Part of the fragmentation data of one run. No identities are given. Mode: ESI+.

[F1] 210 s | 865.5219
strong (>30%): 96.996 157.025 185.024 249.079
medium (5-30%): 131.006 158.029 183.115 186.024 199.039 209.099 223.151 249.167 250.085 293.193 337.159 381.184 391.281 799.476

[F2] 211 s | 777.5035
strong (>30%): 183.116 223.151 249.169
medium (5-30%): 123.052 147.092 155.084 157.061 159.093 163.089 171.091 187.128 215.146 224.156 231.157 299.189 317.201 513.354 531.361

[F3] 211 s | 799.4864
strong (>30%): 799.486
medium (5-30%): 499.321 797.472
weak (<5%): 146.039 183.006 183.043 295.171 323.137 324.140 467.218 500.325 504.496 621.389 765.436 766.430 796.202

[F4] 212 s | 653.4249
strong (>30%): 653.423
medium (5-30%): 513.336 609.394 651.411
weak (<5%): 186.906 223.150 265.137 307.137 335.192 409.214 411.188 437.897 499.324 500.326 514.333 610.404 622.039 651.353

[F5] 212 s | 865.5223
strong (>30%): 96.996 157.024 185.022 249.081
medium (5-30%): 68.996 116.988 129.026 131.007 158.026 161.058 186.025 187.037 199.039 209.097 223.152 249.169 531.362 799.482

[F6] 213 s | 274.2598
strong (>30%): 274.260
medium (5-30%): 84.926 88.041 106.055 256.246
weak (<5%): 102.058 134.951 136.948 152.920 162.949 170.930 188.946 194.917 230.230 251.105 257.248

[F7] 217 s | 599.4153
strong (>30%): 123.052 147.091 183.115 209.096 223.151 249.168
medium (5-30%): 96.996 105.039 139.049 145.076 149.108 155.081 159.092 161.108 163.088 165.067 191.085 205.139

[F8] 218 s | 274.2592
strong (>30%): 274.260
medium (5-30%): 88.043 106.056 136.949 230.232 256.249
weak (<5%): 70.029 74.896 102.059 154.918 170.934 172.930 194.919 235.152 257.254

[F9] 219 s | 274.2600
strong (>30%): 274.259
medium (5-30%): 84.926 88.040 106.055 235.153 256.249
weak (<5%): 76.891 102.058 102.940 136.946 152.920 154.919 170.931 172.928 186.903 212.219 230.232 239.006

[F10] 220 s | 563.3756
strong (>30%): 563.376
medium (5-30%): 561.127
weak (<5%): 123.051 135.091 162.949 163.090 214.004 249.135 321.853 353.108 383.673 390.661 478.129 533.238 560.124

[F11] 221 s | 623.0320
strong (>30%): 477.985 540.004 623.031
medium (5-30%): 331.943 351.951 393.963 413.970 415.967 455.982 457.979 475.990 541.009 558.015
weak (<5%): 289.930 290.915 353.946 373.958 478.985

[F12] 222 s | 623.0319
strong (>30%): 477.985 540.003 623.032
medium (5-30%): 289.930 331.943 351.951 393.963 413.971 415.967 455.983 475.989 541.007 558.016
weak (<5%): 269.923 287.934 291.926 457.980

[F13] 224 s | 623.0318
strong (>30%): 477.986 540.004 623.032
medium (5-30%): 289.931 331.944 351.950 393.963 413.972 415.967 455.982 457.977 475.991 541.006 558.015
weak (<5%): 290.916 291.925 311.935 353.947

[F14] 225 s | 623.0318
strong (>30%): 477.985 540.004 623.031
medium (5-30%): 289.930 331.944 351.950 393.963 413.970 415.966 455.982 475.988 541.008 558.015
weak (<5%): 269.923 290.915 333.939 353.946 457.977

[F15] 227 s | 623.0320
strong (>30%): 477.985 540.004 623.031
medium (5-30%): 289.929 331.943 351.951 393.963 413.969 415.966 455.983 457.977 475.990 541.006 558.016
weak (<5%): 287.934 333.939 373.956 478.988

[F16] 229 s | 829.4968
strong (>30%): 829.492
medium (5-30%): 353.148 499.317 827.486
weak (<5%): 96.998 163.088 183.115 195.099 223.152 249.174 341.237 354.151 518.993 585.294 622.049 826.469

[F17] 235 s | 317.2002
strong (>30%): 84.926 162.950 180.963
medium (5-30%): 93.036 107.055 109.070 119.056 145.074 198.975 240.969
weak (<5%): 131.057 138.965 173.110 181.963 183.094

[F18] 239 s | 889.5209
strong (>30%): 223.150 225.094 249.170
medium (5-30%): 95.016 125.068 129.063 147.093 155.082 224.157 231.160 337.265 391.281 461.300 479.313 497.324 511.335 515.335 547.367

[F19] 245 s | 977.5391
strong (>30%): 96.995 157.025 185.024
medium (5-30%): 129.026 139.011 149.072 158.027 159.097 199.041 205.143 249.082 249.170 250.095 293.198 294.206 339.188 355.178 975.509

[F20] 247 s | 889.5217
strong (>30%): 123.051 155.083 183.116 223.151 225.093 249.169 251.112 333.195 359.251 515.335 547.361
medium (5-30%): 95.018 167.045 461.301 479.311 497.326 516.338 529.349

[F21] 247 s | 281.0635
strong (>30%): 147.996 165.955 223.018
medium (5-30%): 84.925 148.999 166.962 167.951 167.967 181.987 182.983 190.035 224.022 225.015

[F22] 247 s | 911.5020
strong (>30%): 911.501
medium (5-30%): 481.311 595.345 637.385 751.435 797.464 798.479 909.494
weak (<5%): 90.942 111.051 339.128 339.184 482.307 596.353 638.409 752.427 799.479 908.517

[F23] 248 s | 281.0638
strong (>30%): 147.996 165.954
medium (5-30%): 166.962 167.968 182.984 223.018
weak (<5%): 151.005 225.010

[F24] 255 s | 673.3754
strong (>30%): 177.066 207.080 283.137
medium (5-30%): 208.081 284.141 359.192

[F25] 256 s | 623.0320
strong (>30%): 477.985 540.004 623.032
medium (5-30%): 331.944 351.949 393.963 413.970 415.965 455.982 457.979 475.989 541.006 558.016
weak (<5%): 289.930 291.926 329.947 353.947 478.986

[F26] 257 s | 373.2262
strong (>30%): 268.249
medium (5-30%): 214.896 247.916 269.252 331.203
weak (<5%): 158.905 313.190

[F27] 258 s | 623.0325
strong (>30%): 477.985 540.004 623.032
medium (5-30%): 331.943 351.950 393.964 413.971 415.966 455.982 457.979 475.989 541.007 558.015
weak (<5%): 289.931 290.915 395.959 478.986

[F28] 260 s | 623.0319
strong (>30%): 477.986 540.004 558.015 623.032
medium (5-30%): 289.930 331.942 351.951 393.963 413.970 415.966 455.982 457.978 475.990 541.007
weak (<5%): 287.935 290.913 353.947 559.015

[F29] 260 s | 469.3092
strong (>30%): 259.100 469.310
medium (5-30%): 171.039
weak (<5%): 207.100 260.105 261.117 262.115 302.053 309.124 348.064 365.192 383.132 386.156 413.264

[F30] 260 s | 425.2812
strong (>30%): 215.070 425.280
medium (5-30%): 171.041
weak (<5%): 91.019 149.001 162.895 197.025 216.077 295.177 331.207

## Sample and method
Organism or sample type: Rivulariaceae (cyanobacteria)
MS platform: maXis
Preparation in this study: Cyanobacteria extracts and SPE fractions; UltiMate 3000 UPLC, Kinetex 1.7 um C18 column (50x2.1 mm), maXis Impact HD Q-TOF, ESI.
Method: C18 reversed phase LC-MS/MS, maXis Q-TOF, ESI
Dataset: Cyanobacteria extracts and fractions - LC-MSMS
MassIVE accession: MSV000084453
